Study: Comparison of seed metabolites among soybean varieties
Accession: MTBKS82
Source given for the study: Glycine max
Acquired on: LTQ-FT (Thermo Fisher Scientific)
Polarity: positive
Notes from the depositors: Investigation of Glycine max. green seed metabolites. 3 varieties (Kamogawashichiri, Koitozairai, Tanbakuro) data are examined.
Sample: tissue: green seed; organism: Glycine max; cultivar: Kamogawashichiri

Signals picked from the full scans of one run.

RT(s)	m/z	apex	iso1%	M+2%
3294	1101.637	1.1e3	-	-
3297	806.578	4.8e3	51	-
3297	613.458	2.5e3	40	-
3297	613.496	2.5e3	40	54
3297	1135.750	2.1e3	-	-
3297	613.445	1.1e3	-	-
3297	1083.689	1.0e3	-	-
3297	1494.795	9.3e2	-	-
3299	1146.755	1.8e3	-	-
3299	797.518	1.1e3	-	-
3299	613.432	9.8e2	-	-
3299	1102.834	8.3e2	-	-
3302	1132.789	2.8e3	76	-
3302	1132.613	1.4e3	76	-
3302	1125.603	9.1e2	-	-
3302	306.735	9.0e2	-	-
3305	1133.835	1.9e3	-	-
3305	376.019	1.8e3	35	-
3305	686.483	1.3e3	-	-
3305	1132.877	1.1e3	-	-
3305	792.589	9.1e2	-	-
3305	1384.812	9.1e2	-	-
3305	566.360	8.4e2	-	-
3308	235.177	2.3e3	-	-
3308	794.569	1.6e3	-	-
3308	1133.660	1.3e3	-	-
3308	1119.636	8.5e2	-	-
3308	793.590	8.0e2	-	-
3311	1120.754	9.5e2	-	-
3311	189.015	9.5e2	-	-
3311	775.496	8.5e2	-	-
3313	583.415	2.3e3	-	-
3313	584.418	1.7e3	-	-
3313	1134.796	1.0e3	-	-
3313	792.500	8.8e2	-	-
3313	1104.710	8.6e2	-	-
3316	1124.741	3.1e3	-	-
3316	1123.595	2.4e3	-	-
3316	1123.783	2.1e3	-	-
3316	1123.819	1.6e3	-	-
3316	1125.560	1.3e3	-	-
3316	188.017	1.1e3	-	-
3316	1081.613	1.1e3	-	-
3316	1109.662	9.0e2	-	-
3319	1123.861	8.8e2	-	-
3322	1125.711	1.9e3	53	-
3322	1494.807	1.2e3	-	-
3324	1123.736	3.6e3	-	-
3324	728.523	1.5e3	-	-
3324	1124.785	1.5e3	-	-
3324	1124.822	1.3e3	-	-
3324	1101.602	1.1e3	-	-
3324	1134.709	1.0e3	-	-
3327	378.016	1.8e3	-	-
3327	540.613	1.1e3	-	-
3327	1123.433	9.1e2	-	-
3333	1124.764	1.7e3	-	-
3336	1123.587	2.3e3	-	-
3336	811.418	2.3e3	-	-
3336	376.019	1.5e3	-	-
3336	724.491	8.2e2	-	-
3338	1124.557	2.0e3	-	-
3341	1124.512	2.2e3	39	-
3341	1119.695	1.9e3	-	-
3341	1141.617	1.2e3	-	-
3341	740.524	1.2e3	-	-
3341	309.998	1.1e3	-	-
3344	1124.709	5.0e3	-	-
3344	685.481	1.2e3	-	-
3347	1120.754	1.5e3	-	-
3350	1123.471	9.2e2	-	-
3356	702.507	2.1e3	60	-
3356	376.019	1.7e3	-	-
3356	1141.707	9.9e2	-	-
3356	726.507	9.9e2	-	-
3356	1141.748	8.0e2	-	-
3358	1123.706	6.5e3	-	-
3358	469.354	2.2e3	-	-
3358	1123.594	2.1e3	-	-
3358	562.322	1.1e3	-	-
3358	378.051	8.4e2	-	-
3361	1118.627	1.0e3	-	-
3361	1124.477	8.6e2	-	-
3364	1139.567	1.6e3	-	-
3364	609.267	1.3e3	-	-
3367	871.626	8.5e2	-	-
3370	235.177	2.2e3	-	-
3370	772.594	1.2e3	-	-
3370	382.029	1.1e3	-	-
3370	871.525	9.4e2	-	-
3373	872.577	6.0e3	-	-
3373	1103.716	1.5e3	-	-
3373	1147.758	9.2e2	-	-
3375	1123.758	3.2e3	-	-
3375	235.184	2.1e3	-	-
3375	962.678	1.6e3	-	-
3375	376.048	1.2e3	-	-
3375	871.601	1.0e3	-	-
3379	376.019	2.0e3	-	-
3379	540.612	1.3e3	-	-
3379	872.604	1.2e3	-	-
3379	380.023	8.8e2	-	-
3379	188.017	8.1e2	-	-
3382	1139.614	2.6e3	-	-
3382	1125.711	1.9e3	-	-
3382	378.016	1.9e3	-	-
3385	1126.686	1.9e3	-	-
3385	378.043	9.1e2	-	-
3390	376.053	9.0e2	-	-
3390	117.589	8.1e2	-	-
3393	378.041	2.2e3	-	-
3393	1133.615	8.7e2	-	-
3401	785.067	8.5e3	-	-
3401	483.092	8.2e3	-	-
3401	392.372	6.2e3	-	-
3401	773.016	5.6e3	-	-
3403	980.223	8.4e3	-	-
3403	483.077	7.9e3	-	-
3403	1288.309	7.4e3	-	-
3403	490.455	7.4e3	-	-
3403	1009.250	6.8e3	-	-
3403	483.085	6.7e3	-	-
3403	392.367	6.0e3	-	-
3403	1009.173	5.8e3	-	-
3403	807.393	5.8e3	108	-
3403	1009.396	5.0e3	-	-
3403	981.065	4.5e3	111	-
3403	490.330	4.5e3	-	-
3403	1008.671	4.1e3	205	-
3403	561.841	2.9e3	-	-
3404	966.781	4.0e3	-	-
3404	980.158	4.0e3	-	-
3404	785.090	3.5e3	-	-
